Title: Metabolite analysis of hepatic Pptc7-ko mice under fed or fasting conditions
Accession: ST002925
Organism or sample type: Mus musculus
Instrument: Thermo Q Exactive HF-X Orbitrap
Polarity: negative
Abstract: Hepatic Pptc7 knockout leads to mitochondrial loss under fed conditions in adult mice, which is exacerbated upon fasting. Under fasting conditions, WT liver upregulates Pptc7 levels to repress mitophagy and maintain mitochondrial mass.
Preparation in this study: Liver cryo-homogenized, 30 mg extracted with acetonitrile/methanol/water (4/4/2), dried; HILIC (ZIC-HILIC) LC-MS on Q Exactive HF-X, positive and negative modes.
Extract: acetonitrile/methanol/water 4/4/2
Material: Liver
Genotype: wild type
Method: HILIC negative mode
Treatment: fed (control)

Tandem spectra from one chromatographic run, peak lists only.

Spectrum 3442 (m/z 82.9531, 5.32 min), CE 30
DOMINANT (above 50% of base peak): 82.9531. TRACE (below 5%): 55.0179	66.9581.

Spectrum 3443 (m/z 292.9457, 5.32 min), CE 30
DOMINANT (above 50% of base peak): 274.8808. MINOR (5-20%): 232.9244.

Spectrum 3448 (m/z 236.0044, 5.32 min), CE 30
DOMINANT (above 50% of base peak): 61.9872. MINOR (5-20%): 142.9977. TRACE (below 5%): 59.0127	217.9093.

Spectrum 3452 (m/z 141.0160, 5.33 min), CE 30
DOMINANT (above 50% of base peak): 59.0127. MAJOR (20-50%): 141.0198. TRACE (below 5%): 65.3639	74.9362	82.6624	107.1870	110.5974	111.7205	122.4336.

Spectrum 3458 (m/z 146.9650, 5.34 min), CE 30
DOMINANT (above 50% of base peak): 61.9873. TRACE (below 5%): 57.9747.

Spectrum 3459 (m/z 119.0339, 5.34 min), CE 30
DOMINANT (above 50% of base peak): 79.9564. MAJOR (20-50%): 59.0127	61.9872	66.0963	119.0317.

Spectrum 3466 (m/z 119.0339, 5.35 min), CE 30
DOMINANT (above 50% of base peak): 79.9563. MINOR (5-20%): 61.9873	71.9583	84.9789	98.0733	103.0376.

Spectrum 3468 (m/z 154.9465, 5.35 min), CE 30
DOMINANT (above 50% of base peak): 59.0127. MAJOR (20-50%): 154.9465. TRACE (below 5%): 136.9359.

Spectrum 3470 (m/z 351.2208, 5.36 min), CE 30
DOMINANT (above 50% of base peak): 255.2328	351.2173. MINOR (5-20%): 176.9285	194.9393	269.2127	269.2480	271.0820	332.8440. TRACE (below 5%): 61.9872	154.9464	178.0502	244.9562	254.9061	274.8811	292.8917	314.8728.

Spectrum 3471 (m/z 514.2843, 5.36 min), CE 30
DOMINANT (above 50% of base peak): 514.2845. TRACE (below 5%): 513.5323.

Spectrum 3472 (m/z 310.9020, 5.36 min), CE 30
DOMINANT (above 50% of base peak): 274.8809	292.8915.

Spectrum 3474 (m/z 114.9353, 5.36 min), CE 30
DOMINANT (above 50% of base peak): 114.9353. TRACE (below 5%): 59.0127	71.0491	97.9303.

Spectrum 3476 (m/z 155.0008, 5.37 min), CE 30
DOMINANT (above 50% of base peak): 59.0128. TRACE (below 5%): 58.9835	136.9358.

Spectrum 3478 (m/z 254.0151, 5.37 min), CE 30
DOMINANT (above 50% of base peak): 61.9872.

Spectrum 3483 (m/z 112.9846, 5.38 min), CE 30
DOMINANT (above 50% of base peak): 68.9947. MINOR (5-20%): 112.9844.

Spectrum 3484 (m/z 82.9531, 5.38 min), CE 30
DOMINANT (above 50% of base peak): 82.9531. TRACE (below 5%): 55.0178	66.9582.

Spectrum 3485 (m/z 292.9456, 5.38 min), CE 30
DOMINANT (above 50% of base peak): 274.8808. MINOR (5-20%): 232.9244.

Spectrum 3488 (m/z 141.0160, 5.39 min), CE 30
DOMINANT (above 50% of base peak): 59.0127. MAJOR (20-50%): 141.0197. TRACE (below 5%): 58.9833	91.9788	130.9362.

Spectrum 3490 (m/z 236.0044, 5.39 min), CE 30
DOMINANT (above 50% of base peak): 61.9872. MINOR (5-20%): 142.9977. TRACE (below 5%): 59.0127	217.9092.

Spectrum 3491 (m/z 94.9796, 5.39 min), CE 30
DOMINANT (above 50% of base peak): 76.9690	94.9797. MINOR (5-20%): 79.9563.

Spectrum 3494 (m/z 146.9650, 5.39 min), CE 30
DOMINANT (above 50% of base peak): 61.9872. TRACE (below 5%): 57.9745	146.9653.

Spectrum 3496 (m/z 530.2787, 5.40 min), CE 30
DOMINANT (above 50% of base peak): 530.2795. TRACE (below 5%): 121.1214	127.9800	199.8453	270.8333	302.0009	358.4166.

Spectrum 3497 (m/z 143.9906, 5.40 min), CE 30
DOMINANT (above 50% of base peak): 61.9872. MINOR (5-20%): 74.0236	125.9902. TRACE (below 5%): 55.9209	84.9899	128.9963.

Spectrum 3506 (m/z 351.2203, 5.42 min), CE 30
DOMINANT (above 50% of base peak): 255.2327. MAJOR (20-50%): 351.2173. MINOR (5-20%): 176.9284	194.9394	269.2124	269.2483	271.0824	274.8813	292.8921	332.8437. TRACE (below 5%): 61.9873	96.9591	314.8748.

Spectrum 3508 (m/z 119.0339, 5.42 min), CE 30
DOMINANT (above 50% of base peak): 79.9563. MINOR (5-20%): 61.9873	67.0437	69.0398	102.0642.

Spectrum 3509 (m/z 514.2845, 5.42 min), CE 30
DOMINANT (above 50% of base peak): 514.2843. TRACE (below 5%): 513.5278.

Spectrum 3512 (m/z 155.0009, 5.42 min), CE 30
DOMINANT (above 50% of base peak): 59.0127. TRACE (below 5%): 136.9358.

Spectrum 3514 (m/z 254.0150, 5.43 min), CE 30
DOMINANT (above 50% of base peak): 61.9872.

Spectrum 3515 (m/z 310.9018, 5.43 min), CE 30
DOMINANT (above 50% of base peak): 274.8808	292.8914.

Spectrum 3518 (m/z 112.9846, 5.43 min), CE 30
DOMINANT (above 50% of base peak): 68.9947. MINOR (5-20%): 112.9844.

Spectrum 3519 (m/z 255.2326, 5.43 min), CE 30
DOMINANT (above 50% of base peak): 255.2328. MINOR (5-20%): 61.9873	154.9465	172.9572. TRACE (below 5%): 62.9842	99.0078	176.9283	194.9393	236.8957.

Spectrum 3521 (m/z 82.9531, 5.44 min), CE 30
DOMINANT (above 50% of base peak): 82.9531. TRACE (below 5%): 55.0178	66.9581.

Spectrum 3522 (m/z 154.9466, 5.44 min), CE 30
DOMINANT (above 50% of base peak): 59.0127. MAJOR (20-50%): 154.9465.

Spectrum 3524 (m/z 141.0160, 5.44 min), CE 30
DOMINANT (above 50% of base peak): 59.0127. MAJOR (20-50%): 141.0199. TRACE (below 5%): 53.9668	125.9634.

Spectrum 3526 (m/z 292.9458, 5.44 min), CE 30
DOMINANT (above 50% of base peak): 274.8807. MAJOR (20-50%): 232.9243.

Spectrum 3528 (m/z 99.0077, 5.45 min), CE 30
DOMINANT (above 50% of base peak): 71.0127	99.0077. TRACE (below 5%): 53.0021	59.0128	82.9530.

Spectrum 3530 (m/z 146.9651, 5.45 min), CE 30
DOMINANT (above 50% of base peak): 61.9872. TRACE (below 5%): 57.9746.

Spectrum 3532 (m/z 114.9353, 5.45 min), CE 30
DOMINANT (above 50% of base peak): 114.9354. TRACE (below 5%): 71.0491	97.9303.

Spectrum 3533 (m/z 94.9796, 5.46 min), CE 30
DOMINANT (above 50% of base peak): 76.9690	94.9797. MINOR (5-20%): 79.9563.

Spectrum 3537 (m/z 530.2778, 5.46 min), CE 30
DOMINANT (above 50% of base peak): 530.2791. TRACE (below 5%): 139.0254	333.9262	450.8156	491.5050.

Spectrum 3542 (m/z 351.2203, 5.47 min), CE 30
DOMINANT (above 50% of base peak): 255.2328. MAJOR (20-50%): 351.2169. MINOR (5-20%): 176.9286	194.9391	269.2121	271.0825	332.8445. TRACE (below 5%): 96.9590	178.0506	216.9601	269.2483	274.8804	292.8899.

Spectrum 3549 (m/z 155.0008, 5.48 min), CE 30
DOMINANT (above 50% of base peak): 59.0127. TRACE (below 5%): 58.9834	136.9358.

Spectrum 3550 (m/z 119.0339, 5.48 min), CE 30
DOMINANT (above 50% of base peak): 79.9563. MINOR (5-20%): 79.4565	88.4292	98.8826	106.7669.

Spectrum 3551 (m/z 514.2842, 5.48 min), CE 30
DOMINANT (above 50% of base peak): 514.2844. TRACE (below 5%): 513.5260.

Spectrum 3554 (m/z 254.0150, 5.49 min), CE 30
DOMINANT (above 50% of base peak): 61.9873.

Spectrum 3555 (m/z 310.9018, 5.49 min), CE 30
DOMINANT (above 50% of base peak): 274.8808	292.8914.

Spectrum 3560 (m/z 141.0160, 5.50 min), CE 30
DOMINANT (above 50% of base peak): 59.0127. MAJOR (20-50%): 141.0198. TRACE (below 5%): 53.4247	65.3601	109.0086	122.5890.

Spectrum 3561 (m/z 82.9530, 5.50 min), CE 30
DOMINANT (above 50% of base peak): 82.9531. TRACE (below 5%): 55.0178	66.9581.

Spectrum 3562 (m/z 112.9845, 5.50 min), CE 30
DOMINANT (above 50% of base peak): 68.9947. MINOR (5-20%): 112.9845.

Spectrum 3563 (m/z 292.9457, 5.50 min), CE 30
DOMINANT (above 50% of base peak): 274.8809. MINOR (5-20%): 232.9244.

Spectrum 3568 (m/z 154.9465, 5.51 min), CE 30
DOMINANT (above 50% of base peak): 59.0127. MAJOR (20-50%): 154.9465. TRACE (below 5%): 58.9834.
